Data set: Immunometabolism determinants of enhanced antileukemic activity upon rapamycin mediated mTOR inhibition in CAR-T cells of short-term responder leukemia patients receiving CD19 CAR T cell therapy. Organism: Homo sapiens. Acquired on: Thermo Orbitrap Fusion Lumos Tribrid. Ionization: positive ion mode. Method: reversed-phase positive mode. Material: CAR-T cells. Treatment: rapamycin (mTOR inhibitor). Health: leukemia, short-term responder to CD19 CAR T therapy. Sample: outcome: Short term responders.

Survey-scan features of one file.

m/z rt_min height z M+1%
159.076 1.17 1.3e6 - -
367.139 1.17 9.4e5 - -
518.190 1.17 8.9e5 - -
125.000 1.17 7.5e5 - -
249.046 1.17 7.5e5 - -
192.024 1.17 6.0e5 - -
326.031 1.17 5.8e5 - -
496.209 1.17 4.9e5 - -
471.141 1.17 4.8e5 - -
402.154 1.17 4.6e5 - -
151.035 1.17 3.8e5 - -
435.071 1.17 3.6e5 - -
400.098 1.17 3.4e5 - -
274.036 1.17 3.4e5 - -
560.086 1.17 3.3e5 - -
130.966 1.17 3.2e5 - -
434.144 1.17 3.1e5 - -
131.047 1.17 3.1e5 - -
114.055 1.17 2.8e5 - -
221.019 1.18 1.3e6 - -
186.956 1.18 1.1e6 - -
170.058 1.18 9.2e5 - -
163.940 1.18 9.1e5 - -
118.943 1.18 7.5e5 - -
277.083 1.18 6.4e5 - -
427.088 1.18 5.7e5 - -
357.027 1.18 5.4e5 - -
405.107 1.18 5.3e5 - -
184.986 1.18 4.1e5 - -
158.003 1.18 3.6e5 - -
167.977 1.18 3.6e5 - -
242.950 1.18 3.6e5 - -
203.150 1.18 3.4e5 - -
340.986 1.18 3.2e5 - -
292.046 1.18 3.2e5 - -
102.970 1.18 3.1e5 - -
156.966 1.18 2.8e5 - -
515.212 1.19 1.4e6 - -
166.053 1.19 1.1e6 - -
113.964 1.19 1.1e6 - -
135.945 1.19 1.1e6 - -
140.068 1.19 1.1e6 - -
116.966 1.19 8.1e5 - -
128.019 1.19 5.8e5 - -
259.107 1.19 5.4e5 - -
128.951 1.19 5.1e5 - -
182.985 1.19 4.9e5 - -
200.972 1.19 3.2e5 - -
291.119 1.20 4.4e5 - -
129.066 1.20 3.4e5 - -
273.108 1.20 2.9e5 - -
238.928 1.21 1.3e6 - -
279.048 1.21 1.1e6 - -
215.912 1.21 1.1e6 - -
193.930 1.21 1.0e6 - -
400.051 1.21 6.7e5 - -
291.907 1.21 6.6e5 - -
252.919 1.21 6.0e5 - -
184.970 1.21 5.7e5 - -
295.878 1.21 5.1e5 - -
447.067 1.21 4.8e5 - -
378.069 1.21 4.8e5 - -
267.883 1.21 4.7e5 - -
210.933 1.21 4.6e5 - -
290.899 1.21 3.8e5 - -
236.941 1.21 3.7e5 - -
207.986 1.21 3.6e5 - -
250.880 1.21 3.6e5 - -
304.032 1.21 3.6e5 - -
334.918 1.21 3.5e5 - -
332.039 1.21 3.5e5 - -
183.086 1.21 3.5e5 - -
326.014 1.21 3.4e5 - -
268.891 1.21 3.1e5 - -
243.907 1.21 2.9e5 - -
310.113 1.22 1.8e6 1 14
262.907 1.22 1.6e6 - -
240.925 1.22 1.4e6 - -
348.857 1.22 1.0e6 - -
283.019 1.22 1.0e6 - -
414.884 1.22 9.7e5 1 13
338.902 1.22 9.3e5 - -
467.808 1.22 8.8e5 - -
347.849 1.22 8.7e5 - -
292.103 1.22 8.1e5 1 10
430.862 1.22 7.7e5 - -
158.922 1.22 7.4e5 - -
278.881 1.22 6.5e5 - -
641.780 1.22 5.8e5 - -
468.816 1.22 4.9e5 - -
356.865 1.22 4.9e5 - -
632.785 1.22 4.3e5 - -
276.899 1.22 4.2e5 - -
436.865 1.22 4.2e5 - -
489.790 1.22 3.9e5 - -
164.930 1.22 3.7e5 - -
528.838 1.22 3.6e5 - -
458.861 1.22 3.3e5 - -
370.839 1.22 3.2e5 - -
275.935 1.22 3.2e5 - -
